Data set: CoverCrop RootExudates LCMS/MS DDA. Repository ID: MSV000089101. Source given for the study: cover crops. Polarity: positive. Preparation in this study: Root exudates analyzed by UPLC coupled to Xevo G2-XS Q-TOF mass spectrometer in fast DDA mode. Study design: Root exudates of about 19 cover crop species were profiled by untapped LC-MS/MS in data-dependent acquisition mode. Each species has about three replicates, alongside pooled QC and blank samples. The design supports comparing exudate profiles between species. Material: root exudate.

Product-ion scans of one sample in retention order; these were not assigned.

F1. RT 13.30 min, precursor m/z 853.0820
223.0673 2 / 371.0992 3 / 409.2841 3 / 430.1058 2 / 448.5090 2 / 523.1481 3 / 674.4294 3 / 739.5195 2 / 819.6439 2 / 853.0839 100

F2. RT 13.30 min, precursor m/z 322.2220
80.0553 87 / 149.0603 35 / 184.1236 36 / 231.1336 83 / 252.0862 60 / 265.0309 38 / 265.1955 69 / 281.0516 100 / 293.1807 51 / 307.2305 35

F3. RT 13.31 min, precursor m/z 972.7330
227.2018 23 / 227.2138 4 / 228.2084 3 / 271.2382 1 / 624.8256 1 / 887.6027 1 / 955.6933 1 / 972.7239 100

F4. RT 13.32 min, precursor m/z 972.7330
227.2011 21 / 359.2776 1 / 506.5419 1 / 972.7220 100

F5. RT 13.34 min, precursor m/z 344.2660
143.0519 38 / 258.1647 24 / 260.2607 45 / 272.1501 23 / 272.2038 20 / 273.1493 27 / 273.2112 70 / 314.1937 29 / 316.2156 37 / 328.2626 100

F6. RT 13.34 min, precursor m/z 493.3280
231.0538 4 / 298.2927 8 / 327.2536 100 / 328.2553 6 / 330.1284 5 / 349.2529 8 / 493.3235 5

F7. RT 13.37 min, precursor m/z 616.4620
111.0469 7 / 129.0555 12 / 327.2538 100 / 327.2660 31 / 328.2557 23

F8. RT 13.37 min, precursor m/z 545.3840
161.1320 55 / 185.1232 75 / 211.1939 50 / 281.1659 52 / 364.9619 100 / 377.2151 73 / 400.9945 61 / 409.2924 57 / 454.2770 57 / 468.1412 64

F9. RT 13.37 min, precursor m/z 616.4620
111.0480 5 / 327.2542 100 / 328.2504 9 / 328.2654 12

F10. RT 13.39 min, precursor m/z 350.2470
97.0635 81 / 120.0785 54 / 149.0612 50 / 162.0634 56 / 165.0876 94 / 207.0942 60 / 221.1221 52 / 238.1636 79 / 292.1857 100 / 306.2035 62

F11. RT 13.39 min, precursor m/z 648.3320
306.2117 67 / 369.2866 93 / 401.3495 49 / 406.2328 100 / 417.1515 100 / 528.4155 69 / 551.4991 89 / 603.4958 69 / 613.3975 62 / 631.5081 60

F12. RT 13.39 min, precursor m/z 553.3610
95.0888 100 / 133.0878 60 / 138.0866 46 / 152.1166 58 / 177.1658 98 / 301.2609 82 / 335.2413 47 / 401.2870 51 / 446.2827 53 / 472.2121 58

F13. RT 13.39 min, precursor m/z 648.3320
135.0891 62 / 235.1894 68 / 288.1126 97 / 313.2896 88 / 324.1842 62 / 431.2294 59 / 470.1936 88 / 589.4356 59 / 620.4068 100 / 621.4168 68

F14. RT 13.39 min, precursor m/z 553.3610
133.0855 22 / 150.1431 45 / 277.1993 32 / 309.2074 38 / 327.2019 48 / 367.2707 21 / 417.8151 38 / 441.2038 25 / 472.2195 100 / 513.0131 21

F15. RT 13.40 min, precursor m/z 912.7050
227.2098 15 / 358.0537 3 / 527.3747 2 / 716.4836 4 / 726.3820 3 / 819.6163 3 / 847.5453 2 / 877.4905 4 / 896.4335 2 / 912.7007 100

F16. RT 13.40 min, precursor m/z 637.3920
313.2746 67 / 326.2119 59 / 327.3390 53 / 416.2566 66 / 462.2820 68 / 516.3595 98 / 557.4303 75 / 593.6190 46 / 619.9110 63 / 620.5414 100

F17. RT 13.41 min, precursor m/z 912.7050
118.0975 8 / 227.2005 25 / 279.1593 5 / 465.3440 3 / 523.3691 4 / 553.3917 3 / 582.4562 3 / 836.6223 4 / 904.1633 3 / 912.6944 100

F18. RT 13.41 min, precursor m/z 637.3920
309.3307 100 / 310.3247 30 / 323.1461 67 / 325.2084 34 / 326.2665 35 / 327.3543 61 / 366.2509 90 / 475.4691 39 / 557.5305 40 / 593.6082 45

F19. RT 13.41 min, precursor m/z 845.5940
621.0458 1 / 783.5616 1 / 845.5994 100

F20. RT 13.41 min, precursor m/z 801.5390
113.1117 83 / 177.0480 73 / 346.2132 70 / 381.2622 80 / 387.3279 70 / 395.1178 67 / 520.3282 87 / 671.4747 100 / 774.4114 80 / 784.5754 90

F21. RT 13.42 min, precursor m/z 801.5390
195.1604 13 / 216.1441 15 / 277.2079 10 / 434.1036 10 / 451.2547 9 / 460.5363 17 / 493.6507 16 / 538.2802 19 / 545.3066 10 / 801.5476 100

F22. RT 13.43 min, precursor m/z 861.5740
125.0619 1 / 175.1258 1 / 243.1735 2 / 271.2119 1 / 365.2571 1 / 610.4007 1 / 634.3828 1 / 650.0771 1 / 845.1091 1 / 861.5711 100

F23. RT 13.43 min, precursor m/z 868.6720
227.2021 26 / 372.7861 3 / 435.3704 4 / 483.3563 3 / 542.5677 4 / 547.2573 3 / 598.3651 6 / 813.5461 3 / 851.6606 4 / 868.6736 100

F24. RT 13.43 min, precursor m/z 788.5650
127.0788 3 / 367.2091 2 / 367.2808 2 / 419.7328 2 / 451.2659 3 / 620.2552 2 / 671.3360 2 / 725.5251 3 / 771.0564 5 / 788.5730 100

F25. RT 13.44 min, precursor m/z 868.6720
185.1331 9 / 227.1954 7 / 227.2044 10 / 227.2124 5 / 228.2043 12 / 295.2290 4 / 425.3306 5 / 512.3672 5 / 558.1139 4 / 868.6678 100

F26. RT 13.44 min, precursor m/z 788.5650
97.0651 2 / 161.1104 2 / 198.0424 4 / 356.2551 4 / 494.7759 2 / 522.9644 3 / 684.6126 2 / 702.3854 3 / 728.2535 2 / 788.5646 100

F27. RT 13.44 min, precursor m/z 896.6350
145.0511 24 / 239.2430 12 / 313.2647 13 / 373.2541 10 / 383.2764 47 / 384.2828 26 / 387.2708 100 / 401.2913 75 / 402.2988 42 / 699.5553 13

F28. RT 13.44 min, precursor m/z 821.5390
145.1192 1 / 159.0764 1 / 227.1960 3 / 356.0844 1 / 495.3124 3 / 576.3818 1 / 638.4173 1 / 653.3588 1 / 736.4830 1 / 821.5388 100

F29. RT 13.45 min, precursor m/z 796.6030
227.1998 100 / 227.2173 14 / 228.2069 6

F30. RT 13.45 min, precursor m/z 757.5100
328.3331 3 / 392.1539 3 / 448.2966 3 / 522.3027 3 / 622.0112 4 / 695.5292 3 / 697.5731 3 / 712.5452 6 / 728.5053 3 / 757.5167 100

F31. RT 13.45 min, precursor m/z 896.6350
145.0517 24 / 313.2797 11 / 369.2671 12 / 383.2825 28 / 387.2763 100 / 388.2786 21 / 401.2898 61 / 402.2889 13 / 681.5336 12 / 896.6426 11

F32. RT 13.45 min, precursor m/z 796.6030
227.2006 100 / 228.2057 9

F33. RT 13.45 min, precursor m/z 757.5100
135.0868 2 / 336.2322 3 / 429.0921 2 / 613.9580 3 / 630.3070 3 / 633.4516 6 / 713.5930 4 / 739.3411 4 / 754.6283 2 / 757.5178 100

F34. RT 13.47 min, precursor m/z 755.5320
115.0763 39 / 116.0831 46 / 117.0898 54 / 157.1005 51 / 186.1265 91 / 505.3478 100 / 621.4387 35 / 726.2514 38 / 738.5273 44 / 755.5322 43

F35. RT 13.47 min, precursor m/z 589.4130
119.0824 42 / 177.1185 53 / 302.1491 41 / 360.1949 36 / 424.3940 37 / 431.3456 37 / 439.7874 100 / 442.3109 41 / 529.4742 71 / 579.3732 41

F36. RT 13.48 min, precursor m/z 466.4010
100.1163 12 / 111.0413 12 / 111.0517 21 / 128.0713 39 / 128.0807 12 / 182.1586 7 / 210.1428 37 / 210.1521 100 / 211.1492 7 / 347.7563 7

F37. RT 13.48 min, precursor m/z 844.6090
159.0676 52 / 235.2151 43 / 327.2482 68 / 375.2840 37 / 409.3355 37 / 419.3115 43 / 473.3308 62 / 483.2966 39 / 527.3660 100 / 615.7997 39

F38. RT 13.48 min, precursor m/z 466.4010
111.0445 12 / 128.0717 31 / 128.0801 8 / 182.1552 17 / 186.1169 6 / 210.1495 100 / 211.1533 7 / 211.1639 7 / 448.4674 7 / 466.4056 5

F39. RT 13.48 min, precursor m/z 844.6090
327.2459 11 / 527.3773 7 / 655.3899 7 / 699.0903 5 / 732.3751 4 / 767.5511 5 / 802.0502 4 / 803.4314 4 / 817.4824 5 / 844.6211 100

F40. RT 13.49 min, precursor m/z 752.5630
117.0915 7 / 166.1285 5 / 173.1260 4 / 175.1339 9 / 227.2010 100 / 228.2040 9 / 389.2783 4

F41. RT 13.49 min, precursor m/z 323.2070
125.0257 43 / 212.1463 54 / 222.9706 31 / 227.1923 44 / 266.0191 71 / 266.0276 43 / 267.0266 50 / 282.0455 57 / 282.0616 88 / 283.0486 100

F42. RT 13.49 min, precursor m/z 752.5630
227.2010 100 / 228.2029 5

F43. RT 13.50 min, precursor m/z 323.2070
91.0552 51 / 135.1154 36 / 147.1223 47 / 179.0537 38 / 193.0790 32 / 207.0943 31 / 252.0749 28 / 282.0445 78 / 282.0734 71 / 283.0553 100

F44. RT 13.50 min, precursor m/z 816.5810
327.2464 52 / 327.2587 83 / 328.2568 28 / 401.2181 18 / 527.3614 100 / 528.3542 21 / 528.3765 10 / 529.2632 12 / 655.4011 10 / 816.5831 11

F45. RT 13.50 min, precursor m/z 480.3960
71.0872 4 / 98.9856 100 / 171.0213 13 / 256.2314 16 / 278.0966 4 / 441.2860 6 / 441.3143 12 / 452.2263 4 / 462.4858 7

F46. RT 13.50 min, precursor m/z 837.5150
135.1172 3 / 177.1174 3 / 425.1741 3 / 650.4478 3 / 667.4333 3 / 709.4457 5 / 753.6141 3 / 791.4656 3 / 796.8986 3 / 837.5049 100

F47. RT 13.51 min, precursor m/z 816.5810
111.0489 5 / 327.2548 100 / 328.2471 7 / 328.2590 14 / 527.3594 81 / 528.3505 11 / 528.3728 13 / 655.4052 6 / 816.5853 21

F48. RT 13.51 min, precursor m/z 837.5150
125.8572 1 / 235.1329 2 / 378.2176 2 / 391.2967 2 / 409.2642 2 / 440.2395 2 / 601.3513 1 / 757.5491 1 / 820.3787 2 / 837.5198 100

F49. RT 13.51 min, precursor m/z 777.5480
158.1392 17 / 214.1555 11 / 215.1365 7 / 215.1501 12 / 227.1980 31 / 227.2200 9 / 331.2297 7 / 414.2314 9 / 759.6208 9 / 777.5569 100

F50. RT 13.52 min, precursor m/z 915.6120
177.1409 1 / 259.1055 1 / 434.2805 1 / 652.4241 2 / 715.5363 1 / 848.6246 2 / 858.4086 1 / 898.3704 1 / 899.0795 1 / 915.6028 100

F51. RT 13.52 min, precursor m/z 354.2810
105.0714 22 / 130.1606 32 / 165.1261 22 / 175.1475 35 / 184.1182 22 / 198.1873 33 / 239.0946 22 / 271.0237 25 / 299.2778 23 / 354.2808 100

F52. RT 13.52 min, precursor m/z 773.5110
187.1096 1 / 192.1734 3 / 217.1582 2 / 298.7206 2 / 473.2695 3 / 674.5166 2 / 733.7331 3 / 737.5164 1 / 738.5509 2 / 773.5147 100

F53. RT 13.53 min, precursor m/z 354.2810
150.0955 34 / 151.1095 41 / 153.0543 35 / 175.1465 41 / 192.1080 47 / 193.1209 41 / 199.1377 100 / 274.2782 49 / 293.2051 46 / 312.2375 35

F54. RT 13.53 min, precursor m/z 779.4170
227.2017 7 / 249.1608 2 / 252.2014 3 / 349.2771 3 / 432.4143 2 / 660.3515 3 / 668.3530 2 / 697.9678 2 / 726.4905 2 / 779.4190 100

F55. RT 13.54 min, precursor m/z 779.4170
209.1165 2 / 217.1248 2 / 233.1851 2 / 252.2016 3 / 371.0967 2 / 490.4796 3 / 661.4406 2 / 675.5488 2 / 700.5610 2 / 779.4232 100

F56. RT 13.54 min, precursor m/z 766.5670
175.1359 71 / 206.1630 71 / 233.1850 79 / 291.2148 77 / 329.3138 50 / 349.2797 67 / 359.7596 77 / 475.3456 100 / 487.3572 71 / 746.8217 69

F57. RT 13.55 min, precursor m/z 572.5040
264.2726 17 / 265.2591 10 / 272.2656 7 / 282.2791 46 / 282.2885 17 / 300.2889 17 / 301.2927 12 / 536.4996 19 / 554.5134 100 / 555.5162 47

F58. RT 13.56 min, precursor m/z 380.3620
298.3127 100 / 299.3124 16

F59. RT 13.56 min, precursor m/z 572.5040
264.2689 25 / 265.2571 8 / 272.2619 8 / 282.2803 76 / 283.2884 6 / 300.2927 24 / 536.5063 23 / 537.5209 5 / 554.5166 100 / 555.5165 21

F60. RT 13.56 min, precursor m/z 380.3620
298.3106 100 / 299.3189 29

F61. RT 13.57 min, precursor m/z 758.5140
74.1050 2 / 103.0467 1 / 253.1439 2 / 357.2437 2 / 505.1113 1 / 590.4962 1 / 593.3705 4 / 601.1716 2 / 679.4899 3 / 758.5193 100

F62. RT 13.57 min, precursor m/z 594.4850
79.0560 12 / 220.0085 8 / 311.3161 8 / 474.8371 6 / 550.4039 7 / 554.4034 6 / 558.4703 7 / 563.3774 11 / 577.4446 9 / 594.4925 100

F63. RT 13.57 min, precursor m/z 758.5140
99.0789 2 / 110.0680 4 / 282.2072 2 / 361.1838 1 / 390.3164 2 / 503.1025 2 / 591.5125 2 / 633.4181 2 / 639.4322 2 / 758.5140 100

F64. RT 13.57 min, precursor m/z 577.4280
83.0905 10 / 98.1046 12 / 105.0039 100 / 116.1217 12 / 123.0079 12 / 123.0237 21 / 266.9893 12 / 346.2114 12 / 532.4045 26 / 532.4218 23

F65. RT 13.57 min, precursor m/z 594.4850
224.0770 57 / 250.1811 69 / 262.0901 57 / 302.2943 57 / 312.2319 57 / 322.7105 71 / 399.2809 69 / 422.2212 57 / 553.3929 100 / 553.8574 62

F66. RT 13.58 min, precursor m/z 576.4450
97.1028 8 / 105.0008 100 / 123.0117 9 / 169.1946 6 / 273.1936 11 / 291.2072 8 / 345.2054 28 / 345.2211 14 / 346.2103 7 / 531.4108 25

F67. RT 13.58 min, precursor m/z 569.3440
89.0593 29 / 133.0875 100 / 157.1149 35 / 177.1129 62 / 221.1374 29 / 299.0434 41 / 329.1585 31 / 371.2251 59 / 528.3949 35 / 569.3376 53

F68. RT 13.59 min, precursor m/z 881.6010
168.1248 3 / 178.1482 2 / 195.1184 2 / 244.1299 2 / 265.2022 2 / 309.9606 3 / 696.6038 2 / 776.4418 2 / 837.6259 2 / 881.5909 100

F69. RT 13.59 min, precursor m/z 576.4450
97.1004 7 / 105.0008 100 / 111.1157 7 / 111.1216 8 / 123.0137 15 / 273.1883 9 / 291.2092 10 / 345.2091 36 / 345.2222 11 / 531.4073 16

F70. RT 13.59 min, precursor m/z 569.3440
59.0509 37 / 73.0669 27 / 89.0583 75 / 133.0948 39 / 140.8299 18 / 221.1376 36 / 263.1380 25 / 329.1530 100 / 371.2287 42 / 387.2550 22

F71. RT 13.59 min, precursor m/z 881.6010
282.1804 2 / 563.3143 2 / 623.4387 2 / 665.1515 1 / 701.4720 2 / 776.8339 2 / 813.0367 2 / 839.5485 2 / 880.0901 2 / 881.6000 100

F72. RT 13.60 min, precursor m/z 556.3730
133.0944 21 / 151.1005 8 / 155.0975 6 / 173.7867 5 / 314.1911 21 / 315.1784 100 / 316.1794 47 / 316.1949 62 / 317.1913 9 / 520.4215 8

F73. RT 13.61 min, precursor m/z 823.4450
204.0816 2 / 233.1795 3 / 536.8630 1 / 599.9359 1 / 616.7189 1 / 703.4825 2 / 744.6702 1 / 769.6960 1 / 787.1661 1 / 823.4467 100

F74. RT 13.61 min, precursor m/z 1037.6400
145.1016 39 / 331.1945 49 / 699.5731 43 / 754.5156 100 / 758.0044 37 / 777.6010 37 / 909.4847 41

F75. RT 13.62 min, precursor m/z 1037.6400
175.1384 47 / 280.1510 76 / 307.2131 51 / 332.1743 100 / 425.8676 53 / 483.1995 53 / 489.3912 76 / 569.3847 51 / 627.3687 51 / 997.0995 47

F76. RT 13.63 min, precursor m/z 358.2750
88.0745 50 / 94.0753 82 / 116.0580 74 / 119.0850 71 / 134.1102 58 / 225.0858 53 / 245.1883 100 / 287.1701 55 / 319.1039 61 / 322.3878 66

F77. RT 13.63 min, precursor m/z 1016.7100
327.2497 100 / 527.3593 79 / 527.3845 16 / 528.3759 24 / 727.4423 18 / 727.4652 17 / 727.4910 16 / 728.4515 16 / 728.4800 51 / 937.7007 15

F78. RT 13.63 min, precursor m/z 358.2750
95.0833 36 / 117.0693 28 / 122.0412 42 / 169.1041 29 / 187.0217 33 / 233.2014 33 / 283.0617 46 / 313.1999 32 / 314.2856 28 / 341.0283 100

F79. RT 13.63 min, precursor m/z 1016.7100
129.0579 11 / 327.2579 100 / 401.2122 11 / 527.3644 41 / 601.3309 14 / 727.4517 11 / 727.4803 25 / 728.4478 10 / 728.4760 10 / 1016.7183 31

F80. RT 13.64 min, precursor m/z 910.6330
253.2583 11 / 369.2533 7 / 387.2706 22 / 387.2885 10 / 388.2860 9 / 397.2918 30 / 415.3059 100 / 416.2987 6 / 416.3185 11 / 552.5087 7

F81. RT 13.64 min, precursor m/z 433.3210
93.0707 29 / 205.1249 49 / 209.1620 30 / 211.0422 30 / 223.1208 37 / 260.2482 45 / 383.3326 33 / 393.3174 100 / 397.3859 34 / 415.3396 54

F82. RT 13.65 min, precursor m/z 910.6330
145.0486 20 / 369.2859 11 / 387.2733 31 / 397.3011 43 / 401.2922 18 / 415.2985 54 / 415.3159 100 / 416.3031 37 / 416.3175 16 / 695.5651 12

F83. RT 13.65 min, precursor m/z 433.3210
152.0662 37 / 166.0948 37 / 177.0767 41 / 186.9342 50 / 203.1730 53 / 343.3419 71 / 383.3328 35 / 383.3794 43 / 393.3242 100 / 416.0562 35

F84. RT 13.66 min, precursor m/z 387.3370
71.0897 56 / 85.1058 58 / 199.1458 59 / 218.1215 71 / 219.1861 56 / 262.1078 73 / 290.0708 100 / 299.1292 49 / 328.9556 51 / 360.3639 54

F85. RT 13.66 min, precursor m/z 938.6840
85.0285 11 / 127.0459 6 / 128.0515 8 / 137.1400 6 / 253.2510 6 / 415.3086 18 / 419.8132 6 / 596.3359 6 / 893.6617 6 / 938.6719 100

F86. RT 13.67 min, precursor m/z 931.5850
117.0936 72 / 372.2460 75 / 389.7508 66 / 538.3608 75 / 568.4313 78 / 671.6113 100 / 679.6441 66 / 723.4788 75 / 771.4544 84 / 886.5770 84

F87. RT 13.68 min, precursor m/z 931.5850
165.0956 12 / 319.2442 13 / 428.4285 18 / 568.3351 11 / 586.7597 15 / 608.3857 8 / 622.3899 35 / 879.4297 10 / 887.2183 9 / 931.5983 100

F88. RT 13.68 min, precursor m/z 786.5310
478.7287 2 / 527.7346 2 / 618.3932 1 / 697.5196 2 / 715.4360 1 / 731.4349 2 / 741.5328 2 / 757.2631 1 / 779.8909 1 / 786.5378 100

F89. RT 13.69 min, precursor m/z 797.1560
273.1716 3 / 273.1837 10 / 385.3669 4 / 477.2924 3 / 752.6342 4 / 753.6135 3 / 768.4781 3 / 769.4768 3 / 769.5045 7 / 797.1674 100

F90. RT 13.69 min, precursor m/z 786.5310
115.0693 1 / 117.0946 1 / 124.0837 1 / 186.1197 1 / 273.6958 2 / 485.3398 1 / 533.3477 1 / 608.4353 2 / 714.2498 1 / 786.5375 100

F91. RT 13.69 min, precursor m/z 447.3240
149.0239 100 / 207.0303 6 / 207.0373 13 / 341.0173 6 / 343.0260 6

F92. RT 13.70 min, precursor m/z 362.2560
137.1344 39 / 156.0157 41 / 221.1161 50 / 238.0802 33 / 249.9816 33 / 265.1826 100 / 291.1666 35 / 294.9901 33 / 322.3100 35 / 333.2264 46

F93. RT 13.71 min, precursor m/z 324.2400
143.0944 17 / 149.0599 26 / 202.8658 34 / 210.1335 21 / 224.1507 21 / 250.9694 16 / 267.0162 38 / 282.3174 19 / 283.0448 100 / 309.2684 20

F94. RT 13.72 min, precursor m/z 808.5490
326.2657 5 / 383.1172 5 / 396.2592 5 / 495.3286 8 / 524.3422 5 / 552.4102 11 / 608.6321 10 / 614.8558 6 / 764.5662 6 / 808.5434 100

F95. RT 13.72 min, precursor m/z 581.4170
79.0601 63 / 157.0900 49 / 251.1649 51 / 252.2035 56 / 321.2455 66 / 343.0101 49 / 403.9778 100 / 480.9572 63 / 554.3394 49 / 563.4327 71

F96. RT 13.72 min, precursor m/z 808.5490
117.0911 67 / 223.0713 64 / 279.2721 61 / 293.2697 79 / 548.4504 100 / 564.4813 91 / 581.4238 91 / 718.5385 67 / 727.0079 100 / 798.5558 70

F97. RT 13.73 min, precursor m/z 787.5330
99.1170 2 / 124.0861 2 / 213.1866 2 / 315.1967 2 / 575.7404 2 / 600.0052 2 / 648.8349 2 / 665.4409 1 / 772.1187 2 / 787.5438 100

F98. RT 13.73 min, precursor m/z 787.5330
117.0899 2 / 124.0834 2 / 124.0949 2 / 400.1359 1 / 409.3477 2 / 498.3978 2 / 566.2656 2 / 602.2017 1 / 622.5324 2 / 787.5399 100

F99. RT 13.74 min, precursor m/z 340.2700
88.0289 77 / 130.1559 54 / 172.1231 69 / 184.1108 44 / 212.1366 62 / 228.0924 40 / 255.1165 100 / 269.1372 71 / 279.0800 44 / 284.2074 71

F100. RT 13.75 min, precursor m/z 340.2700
119.0839 43 / 165.0572 91 / 169.0362 40 / 176.0890 100 / 189.1343 51 / 199.1258 70 / 220.0825 57 / 242.1004 43 / 297.1635 38 / 301.0771 45
